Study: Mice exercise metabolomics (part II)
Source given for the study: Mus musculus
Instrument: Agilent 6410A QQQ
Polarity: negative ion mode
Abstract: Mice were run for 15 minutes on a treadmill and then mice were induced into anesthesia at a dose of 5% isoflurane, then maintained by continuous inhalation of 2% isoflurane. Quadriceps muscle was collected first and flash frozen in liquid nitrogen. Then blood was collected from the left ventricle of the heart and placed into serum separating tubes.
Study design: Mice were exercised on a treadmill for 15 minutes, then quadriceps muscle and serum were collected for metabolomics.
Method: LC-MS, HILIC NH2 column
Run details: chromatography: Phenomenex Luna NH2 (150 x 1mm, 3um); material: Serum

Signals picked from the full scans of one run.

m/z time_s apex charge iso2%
255.237 1801 6.6e3 - -
175.047 1803 2.2e4 - -
247.046 1818 1.2e4 - -
249.041 1820 5.1e3 1 -
248.976 1821 6.4e3 - -
980.017 1822 5.6e4 1 5
955.973 1823 3.1e4 1 32
996.012 1823 8.2e3 1 -
978.979 1823 7.2e3 - -
119.035 1824 6.0e3 - -
286.923 1826 6.9e3 - -
208.946 1828 1.2e4 1 -
248.984 1828 6.0e3 - -
207.080 1829 1.5e4 - -
207.072 1833 1.4e4 - -
175.046 1834 2.0e4 - -
232.926 1836 1.1e4 - -
208.937 1837 1.2e4 - -
286.916 1839 6.9e3 - -
249.041 1849 5.7e3 1 -
172.961 1851 7.9e3 1 15
232.928 1853 1.0e4 1 -
210.935 1863 5.8e3 - -
249.038 1873 5.3e3 - -
286.915 1879 7.2e3 - -
248.976 1892 6.7e3 - -
208.938 1896 1.2e4 - -
249.039 1907 5.7e3 - -
207.076 1930 1.4e4 - -
255.240 1933 6.5e3 - -
247.048 1934 1.3e4 1 44
172.961 1961 7.2e3 - -
232.928 1976 8.6e3 - -
249.040 1994 7.0e3 - -
210.935 2003 5.5e3 - -
247.044 2022 1.4e4 - -
248.977 2023 7.0e3 - -
255.236 2036 6.9e3 - -
249.041 2048 6.4e3 - -
